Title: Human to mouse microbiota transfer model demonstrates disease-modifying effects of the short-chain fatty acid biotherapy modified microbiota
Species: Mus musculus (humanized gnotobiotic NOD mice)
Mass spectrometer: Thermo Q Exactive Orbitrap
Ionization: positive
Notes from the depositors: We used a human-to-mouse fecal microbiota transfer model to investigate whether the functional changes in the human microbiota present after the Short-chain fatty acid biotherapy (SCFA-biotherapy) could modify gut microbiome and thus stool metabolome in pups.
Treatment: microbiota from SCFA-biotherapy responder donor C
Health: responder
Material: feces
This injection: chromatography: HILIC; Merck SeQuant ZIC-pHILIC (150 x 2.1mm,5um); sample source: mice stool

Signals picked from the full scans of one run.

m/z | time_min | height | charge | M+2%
203.0533 | 12.41 | 1.2e6 | - | -
309.1295 | 12.41 | 1.1e6 | - | -
202.0714 | 12.42 | 4.7e6 | - | -
234.9183 | 12.42 | 2.5e6 | - | -
382.1976 | 12.42 | 1.2e6 | - | -
173.0562 | 12.42 | 1.1e6 | - | -
210.0626 | 12.42 | 1.1e6 | - | -
317.1344 | 12.42 | 1.0e6 | - | -
258.0974 | 12.44 | 4.9e6 | - | -
357.1791 | 12.44 | 4.7e6 | - | -
206.0665 | 12.44 | 2.5e6 | - | -
275.0746 | 12.44 | 2.4e6 | - | -
174.0391 | 12.44 | 1.8e6 | - | -
262.0927 | 12.44 | 1.5e6 | - | -
270.1199 | 12.44 | 1.4e6 | - | -
190.0717 | 12.44 | 1.2e6 | - | -
203.0861 | 12.44 | 1.0e6 | - | -
240.1235 | 12.45 | 4.4e6 | - | -
299.1211 | 12.45 | 2.6e6 | - | -
216.1236 | 12.45 | 2.6e6 | - | -
116.0575 | 12.45 | 2.1e6 | - | -
410.1674 | 12.45 | 1.8e6 | - | -
413.1552 | 12.47 | 2.3e6 | - | -
366.1306 | 12.47 | 9.9e5 | - | -
152.0571 | 12.48 | 3.7e6 | - | -
134.0814 | 12.48 | 3.6e6 | - | -
211.1060 | 12.48 | 3.6e6 | - | -
245.0639 | 12.48 | 2.7e6 | - | -
312.1070 | 12.48 | 1.1e6 | - | -
342.1398 | 12.50 | 4.6e6 | - | -
258.1337 | 12.50 | 3.9e6 | - | -
253.1552 | 12.50 | 2.0e6 | - | -
225.1348 | 12.50 | 1.8e6 | - | -
199.0705 | 12.50 | 1.3e6 | - | -
284.1250 | 12.50 | 1.2e6 | - | -
148.0971 | 12.51 | 4.2e6 | - | -
214.0717 | 12.51 | 3.7e6 | - | -
329.1833 | 12.51 | 3.4e6 | - | -
343.1632 | 12.51 | 3.0e6 | - | -
314.1715 | 12.51 | 2.2e6 | - | -
328.1389 | 12.51 | 1.1e6 | - | -
323.1605 | 12.51 | 1.1e6 | - | -
228.1793 | 12.51 | 1.0e6 | - | -
280.1180 | 12.51 | 1.0e6 | - | -
116.0548 | 12.53 | 5.1e6 | - | -
234.1453 | 12.53 | 1.6e6 | - | -
316.1518 | 12.53 | 1.3e6 | - | -
219.1344 | 12.54 | 1.9e6 | - | -
168.0659 | 12.54 | 1.2e6 | - | -
220.1701 | 12.54 | 1.1e6 | - | -
407.1664 | 12.56 | 2.9e6 | - | -
116.1056 | 12.56 | 1.9e6 | - | -
173.0925 | 12.56 | 1.5e6 | - | -
114.0663 | 12.56 | 1.0e6 | - | -
273.0020 | 12.57 | 2.4e6 | - | -
259.0925 | 12.57 | 2.3e6 | - | -
224.0556 | 12.57 | 2.2e6 | - | -
359.1632 | 12.57 | 1.2e6 | - | -
167.0820 | 12.57 | 1.1e6 | - | -
128.9488 | 12.57 | 9.7e5 | - | -
427.2448 | 12.59 | 1.5e6 | - | -
147.1212 | 12.59 | 1.2e6 | - | -
162.0554 | 12.60 | 3.2e6 | - | -
306.0814 | 12.60 | 1.3e6 | - | -
402.2399 | 12.60 | 1.3e6 | - | -
200.1764 | 12.62 | 4.1e6 | - | -
246.0375 | 12.62 | 1.6e6 | - | -
379.1716 | 12.62 | 1.3e6 | - | -
387.1760 | 12.62 | 1.1e6 | - | -
122.0891 | 12.62 | 1.0e6 | - | -
247.1654 | 12.63 | 2.4e6 | - | -
200.0276 | 12.65 | 4.0e6 | - | -
327.1576 | 12.65 | 3.5e6 | - | -
160.0350 | 12.65 | 2.6e6 | - | -
265.9993 | 12.65 | 1.5e6 | - | -
380.1811 | 12.65 | 1.3e6 | - | -
171.0962 | 12.65 | 1.2e6 | - | -
176.1286 | 12.66 | 4.3e6 | - | -
268.0929 | 12.66 | 3.9e6 | - | -
284.0995 | 12.66 | 3.9e6 | - | -
229.1551 | 12.66 | 1.9e6 | - | -
475.3262 | 12.68 | 4.8e6 | 1 | -
196.0974 | 12.68 | 4.7e6 | 1 | -
345.1650 | 12.68 | 1.4e6 | - | -
217.1552 | 12.68 | 1.3e6 | - | -
405.1359 | 12.68 | 1.3e6 | - | -
157.0974 | 12.68 | 9.9e5 | - | -
221.1224 | 12.68 | 9.6e5 | - | -
273.1448 | 12.69 | 4.2e6 | - | -
116.0368 | 12.69 | 3.5e6 | - | -
224.0922 | 12.69 | 2.6e6 | - | -
255.1070 | 12.69 | 2.4e6 | - | -
190.1177 | 12.69 | 1.3e6 | - | -
354.0577 | 12.69 | 1.1e6 | - | -
301.1525 | 12.69 | 9.5e5 | - | -
340.1871 | 12.71 | 5.2e6 | 1 | -
116.0886 | 12.71 | 3.1e6 | - | -
310.1503 | 12.71 | 2.7e6 | - | -
295.1275 | 12.71 | 1.6e6 | - | -
341.1339 | 12.71 | 1.1e6 | - | -
299.1598 | 12.71 | 1.1e6 | - | -
383.2290 | 12.71 | 1.1e6 | - | -
383.1548 | 12.72 | 3.8e6 | - | -
240.1347 | 12.72 | 1.9e6 | - | -
333.1779 | 12.72 | 1.7e6 | - | -
116.0508 | 12.72 | 1.4e6 | - | -
172.0722 | 12.72 | 1.3e6 | - | -
353.1705 | 12.72 | 1.1e6 | - | -
278.0639 | 12.72 | 1.1e6 | - | -
190.1197 | 12.72 | 9.4e5 | - | -
701.4939 | 12.74 | 2.7e6 | - | -
116.1052 | 12.74 | 2.6e6 | - | -
331.1503 | 12.74 | 1.6e6 | - | -
322.1887 | 12.74 | 1.2e6 | - | -
375.1399 | 12.75 | 3.0e6 | - | -
247.0582 | 12.75 | 1.7e6 | - | -
313.1388 | 12.75 | 1.5e6 | - | -
372.1422 | 12.75 | 1.2e6 | - | -
298.1513 | 12.75 | 1.0e6 | - | -
289.2069 | 12.75 | 9.5e5 | - | -
180.0870 | 12.77 | 3.4e6 | - | -
176.6031 | 12.77 | 1.6e6 | - | -
195.1133 | 12.77 | 1.1e6 | - | -
191.1033 | 12.77 | 9.5e5 | - | -
298.1151 | 12.78 | 4.5e6 | - | -
168.9465 | 12.78 | 4.0e6 | - | -
299.1361 | 12.78 | 2.6e6 | - | -
189.0875 | 12.80 | 4.7e6 | - | -
143.0818 | 12.80 | 2.0e6 | - | -
398.1565 | 12.80 | 1.4e6 | - | -
374.2381 | 12.80 | 1.0e6 | - | -
210.1130 | 12.81 | 2.9e6 | - | -
186.1129 | 12.81 | 1.9e6 | - | -
308.1610 | 12.81 | 1.3e6 | - | -
211.0697 | 12.81 | 1.3e6 | - | -
238.1919 | 12.81 | 1.1e6 | - | -
411.2244 | 12.83 | 3.2e6 | 1 | -
337.1623 | 12.83 | 2.4e6 | - | -
196.0589 | 12.83 | 2.1e6 | - | -
320.0980 | 12.83 | 1.4e6 | - | -
314.1238 | 12.83 | 1.2e6 | - | -
339.1559 | 12.83 | 1.2e6 | - | -
215.0531 | 12.84 | 1.9e6 | - | -
304.1027 | 12.84 | 1.6e6 | - | -
184.0719 | 12.84 | 1.5e6 | - | -
410.1660 | 12.84 | 1.0e6 | - | -
260.1972 | 12.86 | 3.1e6 | - | -
226.0824 | 12.86 | 1.6e6 | - | -
298.1293 | 12.86 | 1.4e6 | - | -
289.0904 | 12.86 | 1.2e6 | - | -
285.1570 | 12.86 | 9.8e5 | - | -
303.1549 | 12.88 | 2.4e6 | - | -
175.0798 | 12.88 | 2.4e6 | - | -
248.1246 | 12.88 | 2.0e6 | - | -
218.0405 | 12.88 | 1.5e6 | - | -
224.1134 | 12.88 | 1.2e6 | - | -
306.1377 | 12.88 | 1.2e6 | - | -
243.0962 | 12.89 | 4.0e6 | - | -
174.0874 | 12.89 | 3.8e6 | - | -
397.1222 | 12.89 | 2.1e6 | - | -
323.1607 | 12.89 | 1.2e6 | - | -
296.1349 | 12.89 | 1.1e6 | - | -
129.1023 | 12.89 | 1.1e6 | - | -
176.0842 | 12.89 | 9.6e5 | - | -
382.1981 | 12.89 | 9.4e5 | - | -
256.1179 | 12.91 | 3.3e6 | - | -
425.2403 | 12.91 | 2.3e6 | - | -
243.1457 | 12.91 | 1.0e6 | - | -
238.1292 | 12.91 | 9.9e5 | - | -
144.9826 | 12.91 | 9.9e5 | - | -
106.9717 | 12.91 | 9.6e5 | - | -
160.1155 | 12.92 | 5.2e6 | - | -
350.0963 | 12.92 | 2.4e6 | - | -
314.1712 | 12.92 | 2.0e6 | - | -
799.1719 | 12.92 | 1.6e6 | - | -
291.1392 | 12.92 | 1.4e6 | - | -
221.1133 | 12.92 | 1.3e6 | - | -
250.0928 | 12.92 | 9.7e5 | - | -
146.0986 | 12.94 | 3.4e6 | - | -
271.1012 | 12.94 | 1.7e6 | - | -
351.2509 | 12.94 | 1.7e6 | - | -
265.1115 | 12.94 | 1.5e6 | - | -
229.1187 | 12.94 | 1.5e6 | - | -
325.1391 | 12.94 | 1.3e6 | - | -
301.1387 | 12.94 | 1.1e6 | - | -
391.1874 | 12.95 | 2.7e6 | 1 | -
492.1697 | 12.95 | 1.7e6 | - | -
439.1871 | 12.95 | 1.4e6 | - | -
227.1393 | 12.95 | 1.2e6 | - | -
242.0920 | 12.95 | 1.1e6 | - | -
268.0801 | 12.95 | 1.1e6 | - | -
146.1335 | 12.97 | 2.5e6 | - | -
343.1122 | 12.97 | 1.3e6 | - | -
101.0597 | 12.97 | 1.2e6 | - | -
321.1306 | 12.97 | 1.1e6 | - | -
146.1058 | 12.98 | 4.1e6 | - | -
146.0945 | 12.98 | 2.0e6 | - | -
208.1815 | 12.98 | 1.8e6 | - | -
207.0768 | 12.98 | 1.3e6 | - | -
330.1499 | 12.98 | 1.2e6 | - | -
470.1874 | 12.98 | 1.2e6 | - | -
205.0907 | 12.98 | 1.0e6 | - | -
367.1501 | 12.98 | 9.6e5 | - | -
192.0873 | 13.00 | 4.3e6 | - | -
160.0781 | 13.00 | 3.0e6 | - | -
160.1849 | 13.00 | 2.6e6 | - | -
218.1394 | 13.00 | 1.7e6 | - | -
204.0639 | 13.00 | 1.5e6 | - | -
254.1238 | 13.00 | 1.4e6 | - | -
702.4975 | 13.00 | 1.3e6 | - | -
147.0442 | 13.00 | 1.3e6 | - | -
329.1173 | 13.00 | 1.2e6 | - | -
364.1993 | 13.01 | 5.1e6 | 1 | -
147.1152 | 13.01 | 2.7e6 | - | -
273.1079 | 13.01 | 2.3e6 | - | -
332.1937 | 13.01 | 2.2e6 | - | -
123.0444 | 13.01 | 2.2e6 | - | -
298.1018 | 13.01 | 2.0e6 | - | -
156.0770 | 13.01 | 1.8e6 | - | -
227.0644 | 13.01 | 1.5e6 | - | -
226.0454 | 13.01 | 1.5e6 | - | -
367.0285 | 13.01 | 1.5e6 | - | -
275.1364 | 13.01 | 1.4e6 | - | -
296.1351 | 13.01 | 1.2e6 | - | -
188.1035 | 13.03 | 4.2e6 | - | -
345.0463 | 13.03 | 3.7e6 | - | -
203.1033 | 13.03 | 1.8e6 | - | -
319.1622 | 13.03 | 1.8e6 | - | -
346.1116 | 13.03 | 1.4e6 | - | -
348.1269 | 13.03 | 1.2e6 | - | -
341.1345 | 13.03 | 1.2e6 | - | -
348.1446 | 13.03 | 1.2e6 | - | -
155.0454 | 13.03 | 1.1e6 | - | -
192.1090 | 13.04 | 4.0e6 | - | -
146.1082 | 13.04 | 3.9e6 | - | -
330.1163 | 13.04 | 3.3e6 | - | -
161.0924 | 13.04 | 2.8e6 | - | -
146.1383 | 13.04 | 2.7e6 | - | -
248.0274 | 13.04 | 1.5e6 | - | -
175.0583 | 13.04 | 1.5e6 | - | -
119.0493 | 13.04 | 1.4e6 | - | -
297.1192 | 13.04 | 1.3e6 | - | -
296.1129 | 13.04 | 1.2e6 | - | -
202.1080 | 13.06 | 5.3e6 | - | -
288.1078 | 13.06 | 5.0e6 | - | -
258.1339 | 13.06 | 3.5e6 | - | -
208.1187 | 13.06 | 2.7e6 | - | -
347.1245 | 13.06 | 2.4e6 | - | -
373.2094 | 13.06 | 1.7e6 | - | -
476.2362 | 13.06 | 1.5e6 | - | -
314.1450 | 13.06 | 1.2e6 | - | -
270.1089 | 13.06 | 1.1e6 | - | -
434.1663 | 13.06 | 9.4e5 | - | -
277.0904 | 13.07 | 4.6e6 | - | -
308.1349 | 13.07 | 4.5e6 | - | -
335.1351 | 13.07 | 3.9e6 | - | -
214.1192 | 13.07 | 2.7e6 | - | -
146.1020 | 13.07 | 2.4e6 | - | -
88.0758 | 13.07 | 1.4e6 | - | -
326.1718 | 13.07 | 1.0e6 | - | -
182.0943 | 13.09 | 1.1e6 | - | -
302.0872 | 13.10 | 2.0e6 | - | -
231.1455 | 13.10 | 1.7e6 | - | -
187.0720 | 13.10 | 1.5e6 | - | -
183.0773 | 13.10 | 1.2e6 | - | -
198.0766 | 13.12 | 3.9e6 | - | -
290.1229 | 13.12 | 2.3e6 | - | -
349.1113 | 13.12 | 2.1e6 | - | -
280.1399 | 13.12 | 2.1e6 | - | -
282.1199 | 13.12 | 1.5e6 | - | -
345.1790 | 13.12 | 1.3e6 | - | -
300.1204 | 13.12 | 1.3e6 | - | -
220.0822 | 13.13 | 4.0e6 | - | -
225.0368 | 13.13 | 2.1e6 | - | -
144.1023 | 13.13 | 2.0e6 | - | -
260.1493 | 13.13 | 2.0e6 | - | -
188.0359 | 13.13 | 1.9e6 | - | -
202.1190 | 13.13 | 1.1e6 | - | -
142.0867 | 13.15 | 1.1e6 | - | -
172.1198 | 13.15 | 1.0e6 | - | -
237.1241 | 13.15 | 9.4e5 | - | -
203.0533 | 13.16 | 4.8e6 | - | -
231.0981 | 13.16 | 3.8e6 | - | -
231.1172 | 13.16 | 1.5e6 | - | -
277.1229 | 13.18 | 3.8e6 | - | -
247.1293 | 13.18 | 3.0e6 | - | -
336.0918 | 13.18 | 2.4e6 | - | -
418.1979 | 13.18 | 1.1e6 | - | -
241.0814 | 13.18 | 9.3e5 | - | -
281.1502 | 13.19 | 5.0e6 | 1 | -
287.1240 | 13.19 | 3.7e6 | - | -
201.0875 | 13.19 | 3.4e6 | - | -
390.1072 | 13.19 | 2.8e6 | - | -
274.1884 | 13.19 | 2.2e6 | - | -
172.0673 | 13.19 | 1.7e6 | - | -
244.1184 | 13.19 | 1.5e6 | - | -
268.1179 | 13.19 | 1.0e6 | - | -
408.1173 | 13.21 | 2.7e6 | - | -
188.0924 | 13.21 | 1.8e6 | - | -
415.1713 | 13.21 | 1.4e6 | - | -
206.1394 | 13.21 | 1.1e6 | - | -
435.0552 | 13.22 | 1.2e6 | - | -
243.1342 | 13.22 | 9.4e5 | - | -
180.0777 | 13.24 | 1.4e6 | - | -
395.0625 | 13.24 | 1.1e6 | - | -
413.0729 | 13.25 | 1.6e6 | - | -
423.2610 | 13.25 | 1.5e6 | - | -
387.1908 | 13.25 | 1.1e6 | - | -
190.1192 | 13.27 | 3.8e6 | - | -
239.1508 | 13.27 | 2.5e6 | - | -
259.1404 | 13.27 | 1.1e6 | - | -
313.1156 | 13.27 | 1.1e6 | - | -
387.1866 | 13.27 | 1.0e6 | - | -
362.1442 | 13.28 | 1.9e6 | - | -
286.1764 | 13.28 | 1.8e6 | - | -
290.1504 | 13.28 | 1.5e6 | - | -
262.0926 | 13.28 | 1.4e6 | - | -
340.1873 | 13.28 | 1.3e6 | - | -
301.1032 | 13.30 | 2.1e6 | - | -
245.0640 | 13.32 | 2.5e6 | - | -
253.1552 | 13.32 | 2.1e6 | - | -
280.2124 | 13.32 | 1.3e6 | - | -
410.1926 | 13.32 | 1.2e6 | - | -
292.1034 | 13.33 | 2.0e6 | - | -
292.1524 | 13.33 | 1.7e6 | - | -
329.1475 | 13.33 | 1.3e6 | - | -
194.1031 | 13.35 | 3.7e6 | - | -
222.1342 | 13.35 | 2.8e6 | - | -
256.0935 | 13.35 | 2.3e6 | - | -
203.1397 | 13.35 | 2.3e6 | - | -
246.1342 | 13.35 | 2.1e6 | - | -
197.0909 | 13.35 | 1.9e6 | - | -
279.1343 | 13.35 | 9.6e5 | - | -
267.1348 | 13.36 | 3.2e6 | - | -
332.0958 | 13.36 | 2.4e6 | - | -
274.1403 | 13.36 | 1.6e6 | - | -
174.0880 | 13.36 | 1.3e6 | - | -
217.1553 | 13.36 | 1.1e6 | - | -
380.1820 | 13.38 | 1.8e6 | - | -
285.1571 | 13.38 | 1.0e6 | - | -
339.1552 | 13.38 | 9.3e5 | - | -
401.1682 | 13.39 | 1.8e6 | - | -
355.1865 | 13.39 | 1.2e6 | - | -
310.1141 | 13.42 | 4.1e6 | - | -
319.1508 | 13.42 | 2.7e6 | - | -
402.1511 | 13.42 | 2.1e6 | - | -
263.1439 | 13.42 | 2.0e6 | - | -
211.6060 | 13.42 | 1.9e6 | - | -
351.1278 | 13.42 | 1.5e6 | - | -
240.1230 | 13.42 | 1.4e6 | - | -
314.1713 | 13.42 | 1.3e6 | - | -
324.1892 | 13.42 | 1.2e6 | - | -
301.1762 | 13.42 | 1.2e6 | - | -
329.1325 | 13.42 | 9.8e5 | - | -
255.1460 | 13.44 | 4.5e6 | 1 | -
240.0976 | 13.44 | 2.1e6 | - | -
401.2048 | 13.44 | 1.8e6 | - | -
366.0644 | 13.44 | 1.1e6 | - | -
186.0880 | 13.44 | 1.1e6 | - | -
240.1079 | 13.44 | 9.7e5 | - | -
399.2610 | 13.45 | 2.0e6 | - | -
314.1474 | 13.45 | 1.9e6 | - | -
347.1572 | 13.45 | 9.9e5 | - | -
294.1450 | 13.47 | 1.5e6 | - | -
211.0585 | 13.47 | 1.3e6 | - | -
262.0693 | 13.48 | 1.7e6 | - | -
442.1442 | 13.48 | 1.1e6 | - | -
261.1282 | 13.50 | 4.2e6 | - | -
305.1714 | 13.51 | 1.5e6 | - | -
358.1615 | 13.51 | 1.2e6 | - | -
295.1276 | 13.51 | 1.0e6 | - | -
275.1607 | 13.53 | 2.3e6 | - | -
158.0928 | 13.53 | 1.6e6 | - | -
360.1667 | 13.53 | 1.5e6 | - | -
260.1609 | 13.53 | 1.1e6 | - | -
143.0820 | 13.53 | 1.1e6 | - | -
325.1012 | 13.53 | 1.0e6 | - | -
346.1971 | 13.55 | 1.5e6 | - | -
308.1206 | 13.55 | 1.4e6 | - | -
325.1761 | 13.56 | 3.7e6 | - | -
272.1611 | 13.56 | 2.7e6 | - | -
243.1457 | 13.56 | 1.8e6 | - | -
357.1662 | 13.56 | 1.6e6 | - | -
304.1225 | 13.56 | 1.2e6 | - | -
296.1610 | 13.58 | 4.7e6 | - | -
364.1990 | 13.58 | 4.6e6 | - | -
222.0978 | 13.58 | 3.5e6 | - | -
228.0871 | 13.58 | 2.7e6 | - | -
441.2355 | 13.58 | 1.5e6 | - | -
361.1731 | 13.58 | 1.3e6 | - | -
450.2571 | 13.58 | 1.2e6 | - | -
363.1889 | 13.58 | 1.1e6 | - | -
273.1450 | 13.59 | 4.4e6 | - | -
407.1666 | 13.59 | 3.7e6 | 1 | 21
436.2411 | 13.59 | 1.7e6 | - | -
326.1315 | 13.59 | 1.5e6 | - | -
397.2450 | 13.59 | 1.2e6 | - | -
118.0865 | 13.61 | 3.2e6 | - | -
377.1552 | 13.62 | 1.6e6 | - | -
399.1376 | 13.62 | 1.4e6 | - | -
